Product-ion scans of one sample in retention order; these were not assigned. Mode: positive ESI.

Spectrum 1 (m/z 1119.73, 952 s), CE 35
[626.20:0.39]|[635.29:1.00]|[666.00:0.69]|[744.13:0.32]|[910.52:0.39]

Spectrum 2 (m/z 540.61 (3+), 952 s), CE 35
[191.06:0.05]|[235.27:0.17]|[253.29:0.18]|[350.05:0.09]|[366.30:0.04]|[379.10:1.00]|[421.22:0.09]|[451.57:0.07]|[481.01:0.08]|[482.21:0.04]|[507.64:0.05]|[509.51:0.05]|[516.78:0.05]|[522.39:0.06]|[679.95:0.18]|[1066.05:0.06]

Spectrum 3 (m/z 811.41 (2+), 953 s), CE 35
[666.10:0.12]|[680.09:0.49]|[681.02:0.07]|[722.39:0.07]|[723.07:0.09]|[736.60:1.00]|[737.48:0.19]|[788.15:0.16]|[793.16:0.08]|[794.02:0.05]|[1065.47:0.05]|[1066.48:0.05]|[1164.52:0.16]|[1165.52:0.12]|[1221.63:0.06]|[1222.65:0.04]

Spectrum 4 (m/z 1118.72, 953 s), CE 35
[881.74:1.00]|[1100.66:0.77]

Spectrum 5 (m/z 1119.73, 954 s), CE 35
[1047.55:1.00]|[1075.45:0.21]

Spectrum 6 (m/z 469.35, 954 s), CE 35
[187.18:0.41]|[237.09:0.42]|[256.12:0.35]|[294.79:0.38]|[303.11:0.28]|[307.06:0.32]|[308.08:0.30]|[336.96:0.43]|[353.17:0.50]|[368.09:0.31]|[409.22:0.32]|[417.77:0.54]|[423.10:1.00]|[425.24:0.36]|[427.80:0.66]|[440.78:0.62]|[451.21:0.90]|[460.67:0.76]

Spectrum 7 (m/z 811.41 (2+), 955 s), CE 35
[666.16:0.12]|[680.11:0.47]|[680.93:0.17]|[722.78:0.13]|[723.59:0.05]|[727.82:0.06]|[736.71:1.00]|[737.45:0.26]|[788.55:0.21]|[793.12:0.06]|[794.00:0.09]|[1065.57:0.06]|[1066.52:0.07]|[1164.52:0.10]|[1165.55:0.19]|[1166.57:0.05]|[1221.50:0.05]|[1222.54:0.07]

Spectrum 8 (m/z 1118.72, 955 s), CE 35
[891.07:0.21]|[990.03:0.09]|[1085.41:1.00]

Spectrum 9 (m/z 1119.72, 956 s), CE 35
[602.64:0.31]|[1022.77:1.00]|[1063.73:0.59]|[1091.98:0.41]|[1101.86:0.35]

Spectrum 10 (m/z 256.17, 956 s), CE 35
[239.14:1.00]

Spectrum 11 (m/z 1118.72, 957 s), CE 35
[758.36:0.68]|[835.72:1.00]

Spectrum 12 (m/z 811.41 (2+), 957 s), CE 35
[666.14:0.18]|[679.76:0.27]|[680.48:0.51]|[722.63:0.16]|[727.66:0.05]|[736.29:0.63]|[737.05:1.00]|[787.92:0.09]|[788.59:0.20]|[793.06:0.10]|[793.87:0.06]|[801.81:0.06]|[1065.48:0.08]|[1066.51:0.06]|[1164.51:0.17]|[1165.55:0.15]|[1221.54:0.07]|[1222.68:0.05]

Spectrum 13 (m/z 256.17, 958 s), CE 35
[239.13:1.00]

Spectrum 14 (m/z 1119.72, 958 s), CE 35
[395.57:0.10]|[533.32:0.14]|[910.87:0.05]|[948.11:0.15]|[1091.31:1.00]

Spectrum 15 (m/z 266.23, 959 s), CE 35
[166.11:0.08]|[167.24:0.09]|[173.96:0.06]|[202.06:0.41]|[224.19:0.07]|[225.13:0.07]|[238.01:1.00]|[248.00:0.09]|[249.01:0.28]|[250.21:0.15]|[251.07:0.22]

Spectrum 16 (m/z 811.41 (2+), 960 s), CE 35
[666.13:0.11]|[679.75:0.19]|[680.46:0.29]|[722.75:0.13]|[727.63:0.06]|[736.61:1.00]|[737.49:0.16]|[788.11:0.19]|[789.00:0.07]|[793.21:0.06]|[794.04:0.06]|[1065.46:0.07]|[1066.53:0.05]|[1164.59:0.12]|[1165.59:0.11]|[1221.51:0.06]|[1222.60:0.05]

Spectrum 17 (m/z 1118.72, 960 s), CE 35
[663.40:0.26]|[827.12:0.19]|[907.02:0.33]|[986.31:1.00]

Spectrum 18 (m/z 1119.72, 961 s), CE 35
[1004.32:0.26]|[1076.07:0.67]|[1091.66:1.00]

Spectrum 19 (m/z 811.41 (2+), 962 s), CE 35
[666.21:0.11]|[680.15:0.52]|[680.97:0.11]|[722.78:0.11]|[727.76:0.04]|[736.69:1.00]|[737.46:0.31]|[788.22:0.14]|[788.98:0.09]|[793.66:0.08]|[1065.53:0.06]|[1066.55:0.05]|[1164.64:0.12]|[1165.61:0.13]|[1222.56:0.08]

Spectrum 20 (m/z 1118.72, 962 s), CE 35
[486.32:0.88]|[835.94:1.00]

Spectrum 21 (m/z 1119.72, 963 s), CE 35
[800.18:0.57]|[1102.38:1.00]

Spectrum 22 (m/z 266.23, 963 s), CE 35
[138.03:0.04]|[166.04:0.13]|[174.05:0.04]|[202.10:0.55]|[221.67:0.04]|[222.55:0.05]|[225.15:0.06]|[237.95:1.00]|[239.18:0.07]|[248.11:0.14]|[249.15:0.17]|[250.07:0.07]|[251.12:0.35]

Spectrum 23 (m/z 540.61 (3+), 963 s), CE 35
[235.37:0.24]|[282.51:0.22]|[312.33:0.21]|[336.22:0.30]|[358.23:0.11]|[379.22:0.58]|[411.37:0.21]|[421.18:0.82]|[449.29:0.09]|[468.33:0.28]|[471.59:0.07]|[516.06:0.38]|[522.55:0.43]|[523.24:0.08]|[695.60:0.57]|[735.99:1.00]|[736.60:0.12]|[746.00:0.28]

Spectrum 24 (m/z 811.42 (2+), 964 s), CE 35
[666.14:0.17]|[680.13:0.54]|[680.98:0.12]|[722.74:0.15]|[723.60:0.06]|[728.00:0.07]|[736.32:0.31]|[736.99:1.00]|[788.19:0.20]|[788.93:0.06]|[793.75:0.11]|[1065.45:0.05]|[1066.45:0.08]|[1164.68:0.16]|[1165.59:0.15]|[1166.50:0.06]|[1221.57:0.06]|[1222.59:0.07]

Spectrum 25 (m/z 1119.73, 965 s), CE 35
[371.15:0.22]|[1083.06:1.00]|[1091.47:0.11]

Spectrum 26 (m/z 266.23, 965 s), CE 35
[166.10:0.13]|[167.07:0.06]|[175.02:0.04]|[202.09:0.44]|[221.98:0.05]|[225.03:0.14]|[237.95:1.00]|[239.21:0.07]|[248.08:0.14]|[249.06:0.09]|[250.21:0.15]|[251.04:0.26]

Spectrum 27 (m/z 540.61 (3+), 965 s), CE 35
[327.11:0.85]|[331.13:0.29]|[378.17:0.59]|[379.23:0.70]|[380.82:0.26]|[396.23:0.45]|[398.37:0.31]|[412.55:0.38]|[462.37:0.52]|[471.90:0.36]|[491.21:0.24]|[522.12:0.25]|[523.12:0.87]|[553.60:0.27]|[722.12:0.58]|[727.99:0.25]|[736.17:1.00]|[737.21:0.58]

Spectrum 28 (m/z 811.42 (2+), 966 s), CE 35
[666.11:0.15]|[680.14:0.51]|[681.03:0.10]|[722.69:0.12]|[736.66:1.00]|[737.56:0.18]|[788.18:0.22]|[789.00:0.07]|[793.30:0.05]|[793.92:0.07]|[801.75:0.04]|[994.45:0.04]|[1065.43:0.06]|[1066.43:0.05]|[1164.54:0.18]|[1165.60:0.12]|[1221.56:0.05]|[1222.53:0.06]

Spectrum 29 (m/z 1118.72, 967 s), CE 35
[500.42:0.90]|[529.30:0.46]|[647.26:1.00]

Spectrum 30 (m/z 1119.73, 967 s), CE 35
[406.07:0.09]|[698.08:0.17]|[1098.23:1.00]|[1101.19:0.10]

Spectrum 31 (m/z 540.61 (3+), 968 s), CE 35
[170.07:0.07]|[310.42:0.06]|[379.04:0.13]|[382.14:0.06]|[426.34:0.05]|[481.83:0.06]|[493.03:0.08]|[496.92:0.08]|[497.71:0.11]|[505.77:0.13]|[510.06:0.36]|[523.19:0.38]|[679.87:0.08]|[690.31:0.09]|[736.28:0.96]|[736.90:1.00]|[899.19:0.06]|[1137.72:0.05]

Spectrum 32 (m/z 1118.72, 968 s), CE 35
[500.52:1.00]|[549.49:0.48]|[593.29:0.95]|[663.74:0.42]|[1102.75:0.95]

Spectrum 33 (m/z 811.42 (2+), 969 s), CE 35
[666.11:0.14]|[679.84:0.20]|[680.55:0.44]|[722.71:0.11]|[736.64:1.00]|[737.54:0.25]|[788.18:0.20]|[788.96:0.07]|[793.65:0.08]|[801.76:0.06]|[1065.52:0.04]|[1066.54:0.07]|[1164.59:0.14]|[1165.55:0.14]|[1166.55:0.04]|[1221.55:0.05]|[1222.59:0.05]

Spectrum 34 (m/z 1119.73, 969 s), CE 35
[645.40:0.36]|[722.16:0.20]|[911.74:0.30]|[956.58:0.83]|[963.26:1.00]|[1073.51:0.80]

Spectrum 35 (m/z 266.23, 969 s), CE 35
[148.18:0.04]|[166.10:0.14]|[167.17:0.05]|[174.04:0.05]|[202.10:0.64]|[219.95:0.05]|[220.97:0.06]|[222.14:0.08]|[223.04:0.06]|[225.07:0.07]|[238.04:1.00]|[248.05:0.19]|[249.13:0.31]|[250.44:0.06]|[251.10:0.31]|[256.69:0.05]

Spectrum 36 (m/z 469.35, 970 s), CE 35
[250.17:0.24]|[277.17:0.52]|[289.26:0.27]|[322.58:0.55]|[323.24:0.19]|[324.29:0.30]|[349.19:1.00]|[354.86:0.20]|[363.00:0.91]|[366.00:0.54]|[392.29:0.29]|[405.14:0.25]|[420.94:0.45]|[422.70:0.63]|[433.03:0.47]|[441.08:0.29]|[451.15:0.38]|[459.66:0.87]

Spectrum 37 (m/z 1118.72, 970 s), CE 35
[623.22:0.32]|[648.54:1.00]|[1100.81:0.92]

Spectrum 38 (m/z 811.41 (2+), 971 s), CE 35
[666.10:0.19]|[666.93:0.06]|[680.12:0.79]|[680.99:0.14]|[722.70:0.20]|[723.48:0.06]|[727.91:0.09]|[736.34:0.77]|[737.01:1.00]|[788.28:0.32]|[793.54:0.14]|[1065.43:0.08]|[1066.44:0.09]|[1164.50:0.22]|[1165.51:0.18]|[1166.66:0.06]|[1221.59:0.07]|[1222.55:0.09]

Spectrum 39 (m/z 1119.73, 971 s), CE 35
[681.54:0.60]|[955.78:0.74]|[957.25:0.52]|[1021.04:1.00]

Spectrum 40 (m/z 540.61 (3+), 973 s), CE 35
[313.09:0.19]|[334.45:0.20]|[378.12:0.43]|[379.23:0.93]|[392.09:0.15]|[409.14:0.64]|[441.22:0.15]|[450.86:0.18]|[455.81:0.84]|[456.47:0.20]|[465.51:0.21]|[481.85:0.14]|[525.75:0.19]|[527.50:0.55]|[531.73:0.39]|[580.30:0.15]|[736.55:1.00]|[1065.78:0.20]

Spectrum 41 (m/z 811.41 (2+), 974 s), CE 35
[666.09:0.14]|[679.78:0.23]|[680.44:0.39]|[722.70:0.09]|[727.69:0.05]|[736.65:1.00]|[737.44:0.21]|[788.21:0.19]|[793.26:0.09]|[794.08:0.05]|[801.68:0.05]|[1065.44:0.05]|[1066.42:0.07]|[1164.50:0.12]|[1165.48:0.15]|[1166.52:0.04]|[1221.61:0.06]|[1222.58:0.07]

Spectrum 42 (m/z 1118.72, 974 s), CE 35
[459.43:0.43]|[469.48:0.53]|[672.97:0.58]|[919.76:1.00]|[987.90:0.24]

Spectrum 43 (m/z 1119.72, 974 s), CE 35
[827.01:1.00]|[1082.94:0.50]

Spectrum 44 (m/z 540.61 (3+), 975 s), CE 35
[315.12:0.42]|[331.99:0.21]|[334.20:0.48]|[360.16:0.27]|[378.04:1.00]|[379.19:0.63]|[406.82:0.22]|[439.48:0.26]|[491.44:0.63]|[496.80:0.24]|[505.37:0.22]|[506.17:0.26]|[519.01:0.25]|[523.12:0.37]|[660.71:0.24]|[679.12:0.18]|[687.90:0.36]|[783.25:0.18]

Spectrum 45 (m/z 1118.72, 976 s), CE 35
[682.66:0.31]|[896.36:1.00]|[987.16:0.51]

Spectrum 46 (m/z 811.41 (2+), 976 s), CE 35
[666.14:0.11]|[680.19:0.53]|[680.95:0.13]|[722.95:0.13]|[728.06:0.06]|[736.72:1.00]|[737.46:0.35]|[788.29:0.20]|[788.97:0.08]|[793.17:0.05]|[793.95:0.06]|[802.06:0.05]|[1065.48:0.06]|[1066.47:0.05]|[1164.60:0.12]|[1165.57:0.16]|[1166.52:0.05]|[1222.62:0.08]

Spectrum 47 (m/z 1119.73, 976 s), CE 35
[1008.83:1.00]

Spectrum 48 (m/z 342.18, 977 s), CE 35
[117.15:0.29]|[162.91:1.00]|[179.95:0.13]|[274.14:0.48]|[310.00:0.05]|[323.43:0.06]|[324.20:0.46]|[324.94:0.87]

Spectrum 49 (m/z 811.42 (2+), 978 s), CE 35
[666.21:0.17]|[680.18:0.57]|[680.94:0.13]|[722.82:0.14]|[723.56:0.05]|[728.37:0.09]|[736.74:1.00]|[737.53:0.24]|[788.29:0.15]|[789.05:0.09]|[793.14:0.04]|[793.99:0.09]|[1066.53:0.08]|[1164.58:0.11]|[1165.53:0.16]|[1166.58:0.06]|[1221.48:0.05]|[1222.60:0.06]

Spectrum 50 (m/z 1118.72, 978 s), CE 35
[609.12:0.23]|[787.94:1.00]|[1100.30:0.39]

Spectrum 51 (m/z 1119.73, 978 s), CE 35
[674.68:0.54]|[876.01:0.42]|[1011.28:0.61]|[1061.76:1.00]

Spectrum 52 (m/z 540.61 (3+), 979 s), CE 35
[239.10:0.05]|[271.18:0.05]|[347.08:0.04]|[378.19:0.38]|[379.15:0.13]|[379.75:0.07]|[399.64:0.06]|[411.07:0.04]|[428.23:0.07]|[480.78:0.08]|[497.19:0.07]|[510.31:0.14]|[511.73:0.09]|[522.13:0.19]|[525.49:0.08]|[680.27:0.05]|[736.73:1.00]|[897.77:0.05]

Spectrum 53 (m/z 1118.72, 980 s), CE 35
[667.22:0.35]|[680.71:0.47]|[713.33:0.35]|[759.35:1.00]|[888.37:0.52]|[926.45:0.25]|[1097.92:0.35]|[1101.49:0.71]

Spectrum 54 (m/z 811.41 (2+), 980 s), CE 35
[666.14:0.14]|[679.82:0.13]|[680.47:0.48]|[681.46:0.05]|[722.76:0.15]|[723.56:0.06]|[728.15:0.09]|[736.75:1.00]|[737.48:0.37]|[788.49:0.24]|[793.82:0.09]|[1065.61:0.06]|[1066.61:0.07]|[1164.50:0.13]|[1165.50:0.17]|[1166.64:0.05]|[1222.66:0.08]

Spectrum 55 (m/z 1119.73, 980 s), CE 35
[776.81:1.00]|[866.50:0.61]|[883.29:0.19]|[1000.51:0.52]

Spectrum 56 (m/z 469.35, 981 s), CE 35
[149.21:0.21]|[289.40:0.24]|[306.14:0.29]|[307.30:0.31]|[328.35:0.26]|[337.07:0.25]|[351.34:0.32]|[355.78:0.63]|[368.87:0.38]|[370.86:0.56]|[411.64:0.28]|[412.50:0.46]|[425.24:0.20]|[431.94:0.44]|[433.11:0.25]|[435.96:0.49]|[451.06:0.50]|[453.60:1.00]

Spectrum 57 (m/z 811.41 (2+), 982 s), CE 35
[666.18:0.10]|[680.08:0.41]|[680.97:0.09]|[722.42:0.06]|[723.03:0.07]|[736.67:1.00]|[737.54:0.15]|[788.14:0.15]|[793.19:0.06]|[794.02:0.06]|[801.77:0.05]|[1065.49:0.06]|[1164.55:0.12]|[1165.61:0.10]|[1221.49:0.04]

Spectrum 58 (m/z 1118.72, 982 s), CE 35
[801.45:0.48]|[894.45:1.00]|[1100.49:0.74]

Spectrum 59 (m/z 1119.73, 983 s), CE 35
[852.30:1.00]

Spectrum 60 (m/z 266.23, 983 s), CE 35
[166.04:0.05]|[167.07:0.10]|[174.00:0.08]|[192.11:0.04]|[202.12:0.49]|[223.01:0.04]|[225.08:0.08]|[226.07:0.04]|[238.02:1.00]|[248.18:0.09]|[249.16:0.13]|[250.19:0.10]|[251.09:0.18]|[257.30:0.04]

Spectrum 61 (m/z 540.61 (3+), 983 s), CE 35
[223.20:0.17]|[377.99:0.71]|[379.18:0.23]|[393.24:0.34]|[396.80:0.16]|[404.64:0.35]|[411.17:0.20]|[426.45:0.16]|[432.01:0.16]|[451.27:0.15]|[496.98:0.13]|[504.50:0.13]|[522.43:0.62]|[524.50:0.29]|[525.48:0.53]|[589.18:0.20]|[736.35:1.00]|[1065.47:0.19]

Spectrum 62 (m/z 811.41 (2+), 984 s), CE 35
[666.50:0.14]|[680.17:0.56]|[680.96:0.11]|[722.69:0.13]|[723.57:0.04]|[727.89:0.05]|[736.71:1.00]|[737.50:0.32]|[788.48:0.26]|[793.89:0.09]|[801.75:0.05]|[1065.52:0.08]|[1066.47:0.06]|[1164.51:0.13]|[1165.60:0.15]|[1166.49:0.05]|[1221.46:0.04]|[1222.53:0.07]

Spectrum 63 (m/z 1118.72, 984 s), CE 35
[1060.67:1.00]

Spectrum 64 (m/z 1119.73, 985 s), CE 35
[917.54:0.77]|[957.04:0.70]|[1083.55:1.00]

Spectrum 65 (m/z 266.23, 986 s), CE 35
[166.16:0.04]|[167.14:0.07]|[174.20:0.06]|[201.97:0.52]|[221.97:0.09]|[222.99:0.05]|[225.06:0.06]|[238.09:1.00]|[238.98:0.12]|[248.35:0.11]|[249.81:0.14]|[250.99:0.37]

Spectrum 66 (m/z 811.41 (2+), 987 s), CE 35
[665.85:0.05]|[666.48:0.11]|[679.82:0.25]|[680.50:0.44]|[722.61:0.11]|[723.51:0.05]|[736.69:1.00]|[737.48:0.28]|[788.44:0.19]|[793.55:0.12]|[802.54:0.04]|[1065.42:0.09]|[1066.52:0.06]|[1164.42:0.11]|[1165.50:0.14]|[1166.58:0.06]|[1222.54:0.09]

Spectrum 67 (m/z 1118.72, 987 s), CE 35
[372.26:0.30]|[580.39:0.26]|[681.50:0.43]|[687.29:1.00]

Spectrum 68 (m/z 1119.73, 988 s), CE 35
[594.63:0.80]|[609.51:0.50]|[649.35:0.20]|[763.85:0.80]|[764.82:0.74]|[795.40:1.00]|[1029.57:0.32]

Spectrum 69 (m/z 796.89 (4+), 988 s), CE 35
[490.40:0.30]|[619.31:0.51]|[690.33:0.53]|[719.18:0.52]|[758.01:0.23]|[759.59:0.33]|[768.58:1.00]|[774.34:0.68]|[777.26:0.44]|[783.28:0.37]|[825.33:0.27]|[826.09:0.24]|[850.00:0.24]|[864.40:0.77]|[865.36:0.27]|[975.44:0.26]|[993.33:0.33]|[994.40:0.26]

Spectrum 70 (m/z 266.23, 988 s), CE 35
[138.14:0.04]|[166.10:0.06]|[174.02:0.08]|[175.22:0.06]|[195.18:0.04]|[199.37:0.07]|[202.09:0.58]|[221.28:0.05]|[222.13:0.06]|[223.09:0.10]|[225.18:0.10]|[238.07:1.00]|[239.16:0.09]|[248.03:0.10]|[248.93:0.06]|[250.79:0.50]|[257.25:0.06]

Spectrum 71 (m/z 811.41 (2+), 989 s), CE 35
[666.05:0.11]|[680.13:0.46]|[680.99:0.13]|[722.72:0.12]|[728.04:0.06]|[736.68:1.00]|[737.43:0.30]|[788.29:0.18]|[788.97:0.04]|[793.63:0.09]|[801.84:0.05]|[1065.46:0.05]|[1066.47:0.04]|[1164.56:0.12]|[1165.57:0.14]|[1221.58:0.05]|[1222.73:0.05]

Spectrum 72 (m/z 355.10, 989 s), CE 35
[163.08:1.00]

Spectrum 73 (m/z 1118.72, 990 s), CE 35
[681.19:0.18]|[745.15:1.00]|[856.69:0.59]

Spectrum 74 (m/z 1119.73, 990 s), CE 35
[421.27:0.55]|[722.70:0.63]|[728.90:1.00]|[744.56:0.59]|[810.56:0.20]
